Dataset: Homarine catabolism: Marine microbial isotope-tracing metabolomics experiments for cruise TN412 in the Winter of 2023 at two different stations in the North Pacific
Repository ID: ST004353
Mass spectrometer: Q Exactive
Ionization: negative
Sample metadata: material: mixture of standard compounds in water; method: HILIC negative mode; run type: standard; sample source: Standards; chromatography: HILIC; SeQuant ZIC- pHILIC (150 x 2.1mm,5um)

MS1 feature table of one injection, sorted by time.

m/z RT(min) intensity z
215.010 14.46 2.8e4 -
148.961 14.48 1.4e5 -
212.017 14.48 4.3e4 -
312.398 14.50 6.7e4 -
423.031 14.50 5.6e4 -
256.236 14.50 3.2e4 -
274.945 14.51 2.8e4 -
214.081 14.53 1.3e5 -
207.948 14.53 3.4e4 -
134.984 14.53 2.6e4 -
191.975 14.54 1.9e5 -
103.039 14.56 8.0e4 -
257.423 14.57 3.8e4 -
134.985 14.57 2.2e4 -
193.973 14.59 6.9e4 -
96.959 14.59 4.9e4 -
146.024 14.59 4.6e4 -
212.876 14.59 3.8e4 -
194.970 14.59 3.3e4 -
226.902 14.59 2.5e4 -
107.035 14.60 1.2e5 -
65.013 14.60 7.8e4 -
132.056 14.60 5.5e4 -
68.013 14.60 4.4e4 -
92.024 14.60 4.2e4 -
61.037 14.60 3.7e4 -
211.278 14.60 2.8e4 -
102.988 14.60 2.3e4 -
61.006 14.64 3.7e4 -
100.039 14.64 2.9e4 -
256.947 14.65 8.9e4 -
221.445 14.65 4.3e4 -
255.424 14.65 3.0e4 -
305.909 14.65 2.6e4 -
78.918 14.67 2.5e4 -
61.027 14.68 7.3e4 -
145.123 14.68 3.3e4 -
352.883 14.70 2.8e4 -
83.024 14.71 1.4e5 -
109.040 14.71 1.2e5 -
107.035 14.73 1.3e5 -
91.029 14.73 8.3e4 -
61.036 14.73 7.5e4 -
250.922 14.73 4.5e4 -
257.921 14.73 2.9e4 -
228.070 14.73 2.7e4 -
151.039 14.74 4.8e4 -
383.377 14.74 3.8e4 -
258.944 14.74 2.8e4 -
288.958 14.76 4.0e4 -
221.439 14.76 3.6e4 -
463.010 14.76 3.0e4 -
114.019 14.76 3.0e4 -
180.958 14.76 2.5e4 -
254.425 14.77 4.3e4 -
174.974 14.77 3.7e4 -
188.459 14.77 3.5e4 -
169.098 14.77 3.5e4 -
149.962 14.77 2.9e4 -
354.881 14.77 2.8e4 -
256.922 14.79 6.0e4 -
149.008 14.79 2.3e4 -
123.912 14.79 2.2e4 -
114.933 14.81 3.0e4 -
416.364 14.81 2.9e4 -
123.957 14.81 2.5e4 -
222.444 14.82 2.6e4 -
206.163 14.82 2.2e4 -
207.948 14.84 4.0e4 -
78.918 14.84 3.0e4 -
253.925 14.85 4.2e4 -
348.882 14.85 3.8e4 -
296.908 14.85 3.2e4 -
61.027 14.87 8.4e4 -
256.424 14.87 6.2e4 -
230.955 14.87 4.7e4 -
257.948 14.87 4.3e4 -
354.382 14.87 3.2e4 -
300.924 14.88 5.4e4 -
95.975 14.88 3.0e4 -
257.423 14.90 3.5e4 -
243.932 14.91 4.0e4 -
132.056 14.91 2.7e4 -
199.170 14.91 2.4e4 -
310.898 14.93 6.3e4 -
61.027 14.93 4.7e4 -
159.962 14.93 3.7e4 -
143.978 14.93 2.1e4 -
242.933 14.96 5.8e4 -
254.924 14.96 5.5e4 -
143.071 14.96 3.8e4 -
301.925 14.98 3.0e4 -
212.876 14.98 2.5e4 -
142.962 14.98 2.5e4 -
76.969 14.99 1.1e5 -
134.960 14.99 5.3e4 -
258.944 14.99 4.3e4 -
263.912 15.01 5.2e4 -
115.003 15.01 3.4e4 -
221.937 15.01 3.1e4 -
82.960 15.01 3.0e4 -
211.278 15.01 2.4e4 -
220.938 15.02 5.8e4 -
208.449 15.04 3.5e4 -
233.934 15.04 2.9e4 -
187.958 15.05 2.9e4 -
243.434 15.07 3.5e4 -
129.091 15.08 9.0e4 -
173.977 15.08 3.6e4 -
136.978 15.08 2.9e4 -
296.909 15.08 2.6e4 -
102.988 15.08 2.0e4 -
143.978 15.12 3.7e4 -
199.170 15.13 4.3e4 -
230.967 15.13 3.0e4 -
214.080 15.21 1.3e5 -
254.919 15.22 5.9e4 -
210.925 15.22 3.7e4 -
136.978 15.22 2.6e4 -
123.915 15.22 2.3e4 -
252.921 15.24 1.4e5 -
157.011 15.25 4.5e4 -
210.908 15.27 4.1e4 -
137.940 15.29 1.4e5 -
176.932 15.29 9.1e4 -
216.897 15.29 8.8e4 -
115.003 15.29 3.1e4 -
61.027 15.30 6.9e4 -
118.941 15.30 6.9e4 -
152.917 15.30 5.4e4 -
98.966 15.30 3.4e4 -
195.931 15.32 5.8e4 -
97.958 15.32 4.5e4 -
234.923 15.32 4.0e4 -
194.906 15.32 3.8e4 -
226.903 15.32 3.4e4 -
256.877 15.33 4.7e4 -
138.937 15.35 7.7e4 -
292.914 15.35 4.1e4 -
80.916 15.35 3.5e4 -
148.112 15.35 3.1e4 -
98.963 15.36 4.5e4 -
196.928 15.38 6.0e4 -
146.024 15.38 3.7e4 -
61.018 15.39 1.0e5 -
129.055 15.39 5.1e4 -
203.056 15.39 3.9e4 -
176.947 15.39 3.2e4 -
143.070 15.39 3.0e4 -
209.926 15.42 3.5e4 -
87.008 15.44 5.5e4 -
61.017 15.46 1.5e5 -
65.013 15.46 6.9e4 -
78.958 15.47 1.6e5 -
256.424 15.49 3.9e4 -
166.974 15.50 1.1e5 -
312.897 15.50 4.2e4 -
148.112 15.50 3.9e4 -
211.278 15.50 3.4e4 -
212.876 15.50 3.3e4 -
174.974 15.50 2.4e4 -
171.138 15.52 5.3e4 -
61.036 15.53 5.9e4 -
173.977 15.53 3.4e4 -
141.001 15.55 9.0e4 -
96.976 15.56 3.7e4 -
221.943 15.58 3.6e4 -
288.958 15.58 3.5e4 -
83.024 15.60 1.6e5 -
78.918 15.60 4.6e4 -
257.948 15.60 3.1e4 -
109.040 15.61 2.0e5 -
132.056 15.61 1.7e5 -
91.029 15.61 1.7e5 -
92.024 15.61 9.5e4 -
250.963 15.61 3.8e4 -
145.123 15.61 3.2e4 -
115.003 15.61 3.1e4 -
101.060 15.63 1.7e5 -
129.091 15.63 8.8e4 -
61.017 15.66 2.0e5 -
80.916 15.66 3.9e4 -
82.960 15.67 3.5e4 -
74.024 15.69 4.5e4 -
186.958 15.70 6.3e4 -
244.949 15.70 5.4e4 -
226.902 15.70 3.2e4 -
134.959 15.70 2.2e4 -
194.978 15.72 4.9e4 -
128.010 15.72 4.4e4 -
169.098 15.72 3.8e4 -
187.958 15.73 5.2e4 -
211.278 15.73 3.3e4 -
215.010 15.75 3.7e4 -
198.956 15.77 6.8e4 -
121.028 15.78 1.3e5 -
146.024 15.78 3.8e4 -
78.918 15.78 3.7e4 -
143.107 15.80 1.5e5 -
208.949 15.80 3.8e4 -
